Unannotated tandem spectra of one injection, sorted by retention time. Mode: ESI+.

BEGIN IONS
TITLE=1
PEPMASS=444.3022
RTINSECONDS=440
113.0636 9
151.0956 33
195.1128 8
197.2303 8
241.1820 8
285.2804 15
299.7318 9
347.3143 100
348.3200 35
349.3300 11
END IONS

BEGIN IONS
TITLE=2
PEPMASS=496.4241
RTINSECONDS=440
133.0859 25
177.1132 15
283.1771 34
329.3010 11
391.3428 13
413.3221 41
414.3264 35
479.3931 100
480.3973 44
496.4236 38
END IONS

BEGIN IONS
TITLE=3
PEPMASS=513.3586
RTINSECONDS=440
259.1368 8
331.2277 6
386.2262 6
397.2712 61
398.2741 22
399.2827 9
429.2889 6
455.3131 15
511.3339 19
513.3539 100
END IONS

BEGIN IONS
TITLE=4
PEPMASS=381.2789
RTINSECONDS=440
97.9609 6
135.1206 6
210.0891 6
232.0691 9
236.0486 6
250.0871 9
334.1601 7
379.2174 6
379.2786 43
381.2747 100
END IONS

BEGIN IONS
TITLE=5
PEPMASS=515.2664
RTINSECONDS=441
142.9395 4
177.0871 5
397.2718 22
398.2749 8
399.2803 5
429.2968 4
436.4002 5
455.3153 11
513.3527 43
515.2615 100
END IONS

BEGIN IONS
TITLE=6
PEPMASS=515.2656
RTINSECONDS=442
142.9409 8
397.2704 24
398.2726 15
399.2917 6
436.3968 13
454.3044 6
455.3142 9
456.3194 14
513.3544 50
515.2617 100
END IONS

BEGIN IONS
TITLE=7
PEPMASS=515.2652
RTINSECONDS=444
142.9394 7
177.0896 5
397.2674 15
398.2813 5
436.3961 7
455.3145 11
456.3117 5
512.3447 5
513.3550 30
515.2618 100
END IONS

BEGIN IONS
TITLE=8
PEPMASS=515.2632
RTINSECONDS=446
205.1248 10
371.2597 9
397.2658 11
398.2751 10
429.2881 10
435.3678 27
436.3730 10
512.3434 16
513.3565 71
515.2639 100
END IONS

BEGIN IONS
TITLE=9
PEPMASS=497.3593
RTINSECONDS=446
355.2587 6
381.2748 21
382.2834 6
414.3213 8
423.2902 6
439.3199 13
440.3181 8
441.3182 6
495.3426 25
497.3587 100
END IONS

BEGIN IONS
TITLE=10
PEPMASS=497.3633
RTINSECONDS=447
177.0926 4
211.1757 4
301.1345 4
381.2766 16
423.2888 6
439.3242 11
440.3233 7
479.3927 6
495.3471 24
497.3590 100
END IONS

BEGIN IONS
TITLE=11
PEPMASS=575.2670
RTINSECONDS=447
136.9525 3
188.1282 4
195.0157 4
197.0171 4
209.0171 4
221.1380 4
325.2006 7
573.2310 6
573.3527 5
575.2626 100
END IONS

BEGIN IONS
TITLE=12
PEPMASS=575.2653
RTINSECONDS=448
307.1884 7
325.2018 8
452.3667 6
479.3908 10
492.2929 7
496.4175 18
497.4169 11
573.2394 10
573.3796 8
575.2631 100
END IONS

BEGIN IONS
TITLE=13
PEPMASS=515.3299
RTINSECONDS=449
133.0849 19
239.1472 26
285.2751 13
371.2538 16
415.2718 11
429.2979 17
435.3678 100
436.3703 24
437.3702 19
513.3549 46
END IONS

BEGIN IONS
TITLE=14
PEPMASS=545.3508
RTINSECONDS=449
123.0415 51
243.1720 12
309.2776 11
311.1443 53
312.1501 14
313.2144 17
314.2183 13
542.4017 9
543.3165 15
545.3459 100
END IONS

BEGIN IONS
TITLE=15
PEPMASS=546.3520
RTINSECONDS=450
123.0416 100
153.0553 15
195.0567 18
243.1727 40
244.1768 15
287.1951 17
311.1451 74
312.1469 16
313.2126 33
546.3438 67
END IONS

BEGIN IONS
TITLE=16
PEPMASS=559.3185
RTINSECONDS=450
133.0849 24
142.9382 86
239.0817 27
347.2519 40
391.2849 40
439.3329 27
455.3309 65
479.3242 46
479.3936 100
480.4001 35
END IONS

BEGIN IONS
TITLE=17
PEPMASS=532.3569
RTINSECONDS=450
133.0893 11
283.1537 12
287.2014 16
309.2788 12
435.3687 100
436.3685 26
452.3920 43
453.3981 12
529.3431 37
530.3514 25
END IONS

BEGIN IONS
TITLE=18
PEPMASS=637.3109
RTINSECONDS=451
147.1162 11
163.0167 10
227.0466 12
337.0218 25
338.0263 13
393.0851 15
501.3797 22
581.2452 35
582.2398 9
637.3029 100
END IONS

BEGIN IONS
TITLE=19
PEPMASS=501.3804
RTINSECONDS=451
121.0275 2
121.1080 2
125.1321 2
191.1793 2
244.1537 2
277.1568 2
440.3209 2
498.3629 12
499.3673 11
501.3765 100
END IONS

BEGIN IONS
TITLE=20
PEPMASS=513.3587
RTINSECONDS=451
183.0998 12
353.2443 12
354.2528 22
371.2543 25
381.2739 12
397.2700 20
435.3747 12
455.3101 22
511.3401 29
513.3549 100
END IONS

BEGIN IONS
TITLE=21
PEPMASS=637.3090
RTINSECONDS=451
116.0805 11
175.0113 13
183.0096 9
256.1618 9
337.0226 26
501.3761 38
525.1611 9
581.2446 16
582.2513 9
637.3047 100
END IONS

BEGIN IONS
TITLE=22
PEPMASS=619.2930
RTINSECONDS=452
113.1335 8
151.9906 8
247.1295 8
523.4197 14
537.3141 9
540.4478 50
541.4586 12
578.4026 9
617.2690 10
619.2869 100
END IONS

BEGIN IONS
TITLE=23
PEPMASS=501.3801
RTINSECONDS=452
105.0732 4
147.1184 5
163.1115 3
279.1598 4
395.2813 3
440.3174 4
498.3629 22
499.2794 4
499.3676 13
501.3750 100
END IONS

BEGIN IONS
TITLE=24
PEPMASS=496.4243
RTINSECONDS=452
177.1113 14
251.1275 14
283.1782 45
285.2820 30
381.2743 28
439.3231 31
479.3927 100
480.3965 24
493.3405 19
496.4217 26
END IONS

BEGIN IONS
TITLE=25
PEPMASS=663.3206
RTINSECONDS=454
141.1130 21
159.1267 10
484.4709 9
567.4506 17
568.4782 18
584.4717 100
585.4780 44
586.4814 10
661.2967 25
663.3126 81
END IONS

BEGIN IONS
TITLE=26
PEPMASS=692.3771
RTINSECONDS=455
142.9390 8
239.0885 16
265.1048 7
283.1118 13
527.3911 8
571.4182 100
572.4204 27
573.4246 11
592.4394 7
692.3680 99
END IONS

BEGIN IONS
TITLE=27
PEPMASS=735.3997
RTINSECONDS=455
239.0844 5
287.1509 4
528.4014 3
615.4441 23
616.4485 13
617.4417 3
633.4579 7
634.4547 6
655.4863 5
735.3939 100
END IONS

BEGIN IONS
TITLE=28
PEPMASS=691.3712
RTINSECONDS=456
142.9397 2
239.0868 4
283.1093 2
309.1259 2
571.4178 21
572.4214 9
589.4318 3
590.4340 2
591.4342 3
691.3666 100
END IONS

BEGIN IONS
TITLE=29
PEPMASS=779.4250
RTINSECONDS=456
283.1117 5
659.4724 30
660.4715 14
661.4836 5
677.4826 5
678.4885 16
679.4904 17
680.4747 6
692.4095 5
779.4201 100
END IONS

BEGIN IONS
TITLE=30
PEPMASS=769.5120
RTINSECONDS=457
672.5243 70
673.5244 35
674.5281 16
677.4788 100
678.4689 5
END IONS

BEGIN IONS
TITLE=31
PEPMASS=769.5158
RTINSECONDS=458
672.5249 91
673.5275 35
674.5281 11
677.4799 100
678.4775 5
767.5224 5
END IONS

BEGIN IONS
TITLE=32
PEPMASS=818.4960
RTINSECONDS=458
703.4920 6
717.5518 11
721.5070 100
722.5093 40
723.5162 15
END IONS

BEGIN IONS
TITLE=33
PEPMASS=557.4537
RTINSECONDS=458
137.1347 10
243.1695 8
301.2111 100
302.2127 34
303.2112 8
327.1345 10
401.1565 8
455.3314 8
554.4318 14
555.4399 8
END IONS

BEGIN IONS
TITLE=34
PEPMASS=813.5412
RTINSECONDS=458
133.0876 5
135.1205 4
716.5520 100
717.5555 43
717.6530 4
718.5524 8
721.5038 81
796.5059 5
811.4827 4
END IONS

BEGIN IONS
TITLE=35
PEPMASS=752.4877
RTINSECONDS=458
555.3109 10
612.8570 6
655.4907 18
656.5082 8
672.5237 100
673.5280 44
674.5192 9
677.4835 44
691.3505 11
749.3849 8
END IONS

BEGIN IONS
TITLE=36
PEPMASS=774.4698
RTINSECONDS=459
659.4712 6
677.4804 100
678.4839 48
679.4877 11
END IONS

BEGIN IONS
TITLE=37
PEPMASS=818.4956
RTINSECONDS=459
703.4990 8
717.5533 5
718.5496 5
721.5054 100
722.5095 45
723.5120 9
END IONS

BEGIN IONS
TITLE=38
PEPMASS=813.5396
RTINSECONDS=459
342.8644 4
454.3138 4
716.5500 100
716.6965 4
717.5554 34
718.5566 12
721.5058 86
722.5031 16
END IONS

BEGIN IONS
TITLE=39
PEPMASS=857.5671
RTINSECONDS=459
189.0647 7
513.3569 7
599.3577 5
760.5799 100
761.5748 51
762.5875 11
765.5290 83
766.5359 5
781.4991 6
853.5925 6
END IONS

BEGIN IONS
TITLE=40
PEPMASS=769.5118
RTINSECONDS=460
295.1680 7
473.3457 7
671.3426 8
672.5243 100
673.5275 56
674.5244 22
677.4832 82
677.6057 12
678.4833 12
693.4389 9
END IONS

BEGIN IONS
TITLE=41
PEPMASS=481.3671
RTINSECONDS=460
127.0789 9
135.1159 9
147.9996 9
210.1148 10
416.3133 8
461.8111 9
465.1240 8
479.2251 18
479.3462 24
481.3661 100
END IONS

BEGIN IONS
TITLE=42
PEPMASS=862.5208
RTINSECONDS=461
107.0509 8
163.0300 7
232.0911 8
298.2706 8
747.5203 8
761.5827 9
765.5292 100
766.5349 48
767.5286 20
768.5251 8
END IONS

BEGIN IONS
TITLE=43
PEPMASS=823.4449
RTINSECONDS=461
117.0880 9
125.1053 10
297.1591 9
387.2698 9
703.5040 23
721.5062 14
722.5118 21
723.5107 20
743.5595 11
823.4436 100
END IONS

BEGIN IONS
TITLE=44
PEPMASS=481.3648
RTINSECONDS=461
95.0469 4
105.0302 4
167.0553 7
397.3071 6
398.3361 4
424.8306 4
435.3776 4
479.2281 13
479.3484 5
481.3659 100
END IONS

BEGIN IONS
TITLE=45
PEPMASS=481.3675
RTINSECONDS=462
133.0854 5
231.1382 6
297.0978 5
337.1712 5
361.1672 5
397.2990 5
479.2211 5
479.2687 5
479.3439 7
481.3633 100
END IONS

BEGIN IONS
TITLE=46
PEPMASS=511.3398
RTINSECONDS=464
177.1139 33
209.1549 20
228.1826 21
327.2189 22
361.2351 20
371.2516 21
397.2700 27
455.3141 43
509.3394 29
511.3384 100
END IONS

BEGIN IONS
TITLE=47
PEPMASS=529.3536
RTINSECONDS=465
143.1087 15
166.0951 13
167.0696 13
265.1365 25
295.1525 17
321.1961 13
353.2380 15
355.2683 12
455.3147 17
529.3511 100
END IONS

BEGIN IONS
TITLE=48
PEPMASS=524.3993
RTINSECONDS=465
121.0990 42
125.0942 46
133.1016 100
137.1303 43
143.1073 83
209.1559 47
355.2595 46
489.3544 51
490.3603 42
522.2273 46
END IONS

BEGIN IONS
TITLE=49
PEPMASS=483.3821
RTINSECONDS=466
441.2194 5
481.3015 4
481.3645 100
483.3808 55
END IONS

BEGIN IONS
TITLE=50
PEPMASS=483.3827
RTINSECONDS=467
183.1442 5
329.1912 5
339.2236 4
358.2413 4
463.4111 4
481.3641 100
483.3775 52
END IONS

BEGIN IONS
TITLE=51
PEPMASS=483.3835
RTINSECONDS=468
105.0304 4
181.2013 4
284.2552 4
295.2605 4
308.9334 4
357.2312 4
449.2980 4
465.3862 4
481.3636 63
483.3780 100
END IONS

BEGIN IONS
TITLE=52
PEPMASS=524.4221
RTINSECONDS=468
107.0867 51
135.1179 100
143.1085 48
145.1021 47
479.4016 83
480.3952 48
489.3548 84
521.3483 97
522.2283 65
522.3412 58
END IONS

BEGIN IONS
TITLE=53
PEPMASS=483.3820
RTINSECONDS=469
133.0868 6
435.3571 4
436.3680 4
480.4039 5
481.3650 100
483.3792 48
END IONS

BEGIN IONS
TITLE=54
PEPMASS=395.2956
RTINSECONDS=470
177.1086 6
195.1257 6
231.0204 6
309.2270 7
336.1571 6
351.2388 7
377.3382 7
393.2047 11
393.2989 61
395.2923 100
END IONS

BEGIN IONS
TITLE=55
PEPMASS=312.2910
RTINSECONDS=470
109.1004 12
121.0985 8
151.1463 6
187.1642 6
253.2509 7
271.2637 100
272.2664 14
273.2617 7
289.2753 17
303.2867 7
END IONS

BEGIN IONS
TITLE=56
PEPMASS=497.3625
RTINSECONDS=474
217.1190 5
355.2603 6
356.2632 5
381.2772 67
382.2775 18
395.2945 11
439.3173 40
440.3202 8
495.3367 7
497.3619 100
END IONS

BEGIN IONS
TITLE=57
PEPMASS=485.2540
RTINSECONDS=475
163.0861 3
181.0996 3
211.1307 4
235.1453 3
240.9644 3
361.2716 4
481.3646 3
482.3700 17
483.3791 15
485.2505 100
END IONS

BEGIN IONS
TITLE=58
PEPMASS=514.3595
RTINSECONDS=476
177.0895 23
381.2762 100
382.2736 43
397.2576 19
409.3157 17
411.2877 18
423.2914 42
455.2939 16
511.3518 17
514.3538 57
END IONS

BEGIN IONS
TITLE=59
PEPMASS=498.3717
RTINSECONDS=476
242.2190 11
381.2761 100
382.2822 63
410.3102 13
413.2982 14
423.2803 24
424.2891 14
439.3175 51
440.3206 25
495.3474 17
END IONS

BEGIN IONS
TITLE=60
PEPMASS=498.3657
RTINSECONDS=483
331.2225 23
381.2747 78
382.2800 50
383.2899 29
439.3156 50
441.3304 21
479.3493 23
495.3368 44
496.3407 31
498.3624 100
END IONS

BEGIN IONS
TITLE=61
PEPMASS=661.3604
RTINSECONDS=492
309.1360 5
469.3402 5
541.4086 26
542.4180 8
543.4072 9
581.4061 5
582.5125 6
651.4423 4
659.4742 5
661.3553 100
END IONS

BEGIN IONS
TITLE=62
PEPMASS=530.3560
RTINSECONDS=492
123.0412 32
227.0885 16
241.1069 14
297.2211 100
298.2211 16
339.2255 19
340.2321 9
355.2557 16
397.2722 11
530.3481 29
END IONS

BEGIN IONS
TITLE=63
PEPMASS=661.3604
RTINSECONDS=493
142.9386 3
155.1302 4
195.0624 3
265.1025 3
287.1439 3
541.4069 16
542.4090 6
582.4614 3
582.4957 5
661.3558 100
END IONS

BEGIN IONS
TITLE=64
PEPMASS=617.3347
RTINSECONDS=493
142.9325 12
377.7987 18
378.2807 12
483.2766 12
538.4551 13
606.9314 21
607.4302 18
609.9184 15
615.4280 21
617.3280 100
END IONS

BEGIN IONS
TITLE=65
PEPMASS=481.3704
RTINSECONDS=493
141.1252 5
149.0415 5
152.1179 6
200.1436 5
239.1471 11
282.8120 5
290.9679 6
375.1935 6
479.3370 14
481.3637 100
END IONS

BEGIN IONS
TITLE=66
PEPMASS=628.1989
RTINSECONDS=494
141.1144 19
207.0305 15
223.0606 44
225.0407 19
299.0599 20
355.0662 26
371.1005 100
372.1010 33
373.0996 19
445.1202 20
END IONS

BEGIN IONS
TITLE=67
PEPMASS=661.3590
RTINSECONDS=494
95.0527 7
142.9357 7
231.1532 8
239.0858 10
310.2240 8
541.4073 16
542.3983 10
615.9667 8
650.9509 8
661.3574 100
END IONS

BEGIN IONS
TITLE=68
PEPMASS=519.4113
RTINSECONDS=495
173.1546 27
231.1943 23
269.7182 14
503.3279 12
510.8935 100
511.3870 30
511.8867 17
512.3920 10
513.3686 18
513.8732 21
END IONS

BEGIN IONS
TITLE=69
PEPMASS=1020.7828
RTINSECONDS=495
115.0788 6
116.1198 6
135.1137 6
139.1061 7
173.1629 11
231.1921 10
409.1764 6
432.0243 6
513.3447 7
1020.7766 100
END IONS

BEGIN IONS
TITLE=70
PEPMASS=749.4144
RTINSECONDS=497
169.1174 7
229.0510 6
283.0965 6
287.1448 7
362.2596 6
629.4576 49
630.4637 16
648.4641 7
649.4702 10
749.4075 100
END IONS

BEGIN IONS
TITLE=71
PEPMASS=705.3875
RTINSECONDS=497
131.0017 8
191.1012 10
198.1207 9
239.0860 10
332.2821 10
441.4722 11
582.4090 12
585.4308 30
602.4211 15
705.3809 100
END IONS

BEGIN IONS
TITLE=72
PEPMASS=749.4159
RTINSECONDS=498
227.2102 6
287.1445 9
459.2767 7
475.8922 7
629.4583 18
630.4631 13
642.6884 6
647.4517 7
648.4609 6
749.4066 100
END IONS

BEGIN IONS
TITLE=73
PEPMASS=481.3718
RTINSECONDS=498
172.1116 56
177.0131 65
191.1012 59
195.1405 59
275.1378 65
312.9999 56
355.0829 56
465.3769 56
479.2252 100
479.3536 73
END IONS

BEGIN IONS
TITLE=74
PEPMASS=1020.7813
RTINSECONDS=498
115.1131 9
121.0470 10
175.1298 10
291.2086 10
300.8272 9
393.7997 9
529.3710 12
593.3467 9
1018.7654 10
1020.7679 100
END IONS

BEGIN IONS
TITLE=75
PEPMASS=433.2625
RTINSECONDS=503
107.9642 9
131.1110 8
147.0000 7
163.0402 9
233.1265 8
263.1229 11
353.3010 100
354.3036 57
355.3184 14
430.4386 8
END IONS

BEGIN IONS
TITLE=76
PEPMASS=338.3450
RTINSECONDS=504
97.1020 14
149.1290 12
226.2183 12
240.2312 17
255.2524 19
303.2970 20
304.3016 15
317.3025 13
321.3140 41
338.3410 100
END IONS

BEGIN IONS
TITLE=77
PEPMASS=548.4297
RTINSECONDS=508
115.1132 19
173.1535 40
231.1958 19
539.4941 17
539.9131 98
540.4134 44
540.9182 20
542.3918 28
542.8922 20
548.4290 100
END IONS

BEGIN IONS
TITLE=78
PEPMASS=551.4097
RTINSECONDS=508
115.1114 23
226.2162 22
539.9087 23
540.4146 44
542.3947 30
542.8893 27
548.4297 100
548.9299 68
549.4327 34
551.4017 73
END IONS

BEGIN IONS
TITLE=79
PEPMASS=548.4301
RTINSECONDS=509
115.1076 12
173.1522 18
231.1961 16
539.9131 51
540.4144 46
540.9133 20
541.4138 13
542.3862 33
542.8932 15
548.4260 100
END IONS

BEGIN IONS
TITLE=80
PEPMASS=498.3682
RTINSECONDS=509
166.0906 25
195.0994 20
249.1480 50
263.1601 34
288.1938 17
297.2171 41
355.2605 61
356.2575 44
495.2826 19
498.3676 100
END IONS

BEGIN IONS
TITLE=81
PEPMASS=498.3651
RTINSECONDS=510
109.0629 19
165.0894 32
166.0948 35
195.1008 24
249.1418 20
297.2163 25
355.2590 50
356.2658 26
373.2761 17
498.3601 100
END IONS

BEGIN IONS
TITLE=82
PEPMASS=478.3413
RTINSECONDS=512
107.9705 10
109.1010 10
113.1314 10
133.0969 10
135.1152 16
177.0927 11
341.8898 10
397.3217 28
460.3047 11
478.3369 100
END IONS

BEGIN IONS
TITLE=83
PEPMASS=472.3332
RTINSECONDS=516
109.1062 6
151.0961 19
189.0956 9
269.1948 5
277.1454 15
314.3222 7
375.3459 100
376.3538 24
377.3458 7
392.3782 7
END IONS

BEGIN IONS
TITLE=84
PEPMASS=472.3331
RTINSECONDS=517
141.1702 7
151.0953 31
172.1118 6
277.1508 10
313.3099 6
375.3463 100
376.3501 22
377.3553 6
469.3680 6
469.3973 6
END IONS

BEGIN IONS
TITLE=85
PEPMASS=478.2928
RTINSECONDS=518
133.0922 5
167.1454 5
199.1492 5
308.8110 5
346.8075 6
397.3285 100
398.3302 22
399.3338 6
441.3676 8
442.3753 8
END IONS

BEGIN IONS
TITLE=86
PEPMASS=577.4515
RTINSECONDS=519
115.1108 11
117.0913 22
173.1519 15
269.7208 11
299.2363 10
568.9320 55
569.4291 12
569.9376 16
571.9031 21
577.4468 100
END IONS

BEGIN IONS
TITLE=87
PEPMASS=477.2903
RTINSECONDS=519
109.1022 9
145.0636 10
189.1001 10
255.1475 9
281.9366 10
397.3289 100
398.3317 19
459.2908 13
475.3980 12
477.2894 13
END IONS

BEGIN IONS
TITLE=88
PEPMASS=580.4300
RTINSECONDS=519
270.2069 33
568.9393 61
569.4321 30
569.9400 46
571.4117 33
571.9097 25
577.4464 61
577.9417 62
578.4547 78
580.4268 100
END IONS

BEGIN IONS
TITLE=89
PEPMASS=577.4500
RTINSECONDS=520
115.1121 13
117.0903 9
173.1537 13
272.1978 8
568.9334 49
569.4353 35
569.9375 12
571.4172 8
575.4114 8
577.4468 100
END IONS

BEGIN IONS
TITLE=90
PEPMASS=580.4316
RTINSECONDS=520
173.1547 25
231.1940 22
233.1757 19
568.9413 42
569.4324 25
571.4157 26
577.4497 45
577.9476 87
578.4495 35
580.4263 100
END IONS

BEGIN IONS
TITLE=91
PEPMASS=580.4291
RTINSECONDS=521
173.1534 28
568.9336 40
569.4375 45
569.9362 16
571.4139 24
571.9134 24
577.4447 54
577.9487 99
578.4460 28
580.4249 100
END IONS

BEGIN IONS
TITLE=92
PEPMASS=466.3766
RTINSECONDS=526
119.0865 4
147.1086 5
193.1185 4
219.2056 4
227.1804 5
277.9252 4
358.3426 5
449.3820 5
464.3592 11
466.3715 100
END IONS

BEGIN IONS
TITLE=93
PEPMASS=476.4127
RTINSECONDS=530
107.0841 13
109.1028 14
125.0969 39
126.0969 12
143.1066 100
203.1806 12
235.0538 11
277.1404 21
337.1592 19
441.3645 11
END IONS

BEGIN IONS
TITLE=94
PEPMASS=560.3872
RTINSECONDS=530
121.0362 15
177.1122 12
311.3141 14
463.3966 100
464.4013 32
480.4248 66
481.4300 23
482.4339 18
485.3881 15
557.3972 15
END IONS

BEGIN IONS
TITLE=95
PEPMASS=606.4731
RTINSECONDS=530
115.1129 14
173.1542 21
231.1955 12
485.4208 11
597.9576 38
598.4464 25
598.9576 14
600.4205 12
604.4280 13
606.4698 100
END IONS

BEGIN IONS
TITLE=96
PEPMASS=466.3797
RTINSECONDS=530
141.1182 60
159.9981 54
180.9123 63
221.1468 66
239.1530 71
240.1717 60
257.2416 74
283.0663 74
421.3692 54
463.3492 100
END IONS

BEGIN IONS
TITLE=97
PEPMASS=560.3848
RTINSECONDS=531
133.0865 9
239.1507 12
308.8703 5
365.1971 6
463.4004 100
464.4012 37
465.4026 6
480.4239 49
481.4305 21
482.4193 7
END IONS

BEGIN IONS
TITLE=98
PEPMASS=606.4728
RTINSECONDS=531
115.1137 6
173.1556 12
231.1978 7
243.1728 7
269.7088 8
529.4051 7
597.9542 30
598.4482 8
601.4394 8
606.4680 100
END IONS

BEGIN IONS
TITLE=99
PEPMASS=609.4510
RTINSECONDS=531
173.1544 19
269.7072 11
597.9562 25
598.4467 23
598.9601 22
600.4418 14
606.4683 95
606.9692 62
607.4645 46
609.4457 100
END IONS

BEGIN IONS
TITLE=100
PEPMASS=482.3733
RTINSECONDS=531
365.2809 100
366.2874 53
367.2910 13
407.3003 13
408.3081 16
423.3223 58
424.3258 18
463.3873 18
480.2302 11
482.3702 49
END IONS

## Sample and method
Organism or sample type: Homo sapiens
Mass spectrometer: maXis
Material: skin swab
Dataset: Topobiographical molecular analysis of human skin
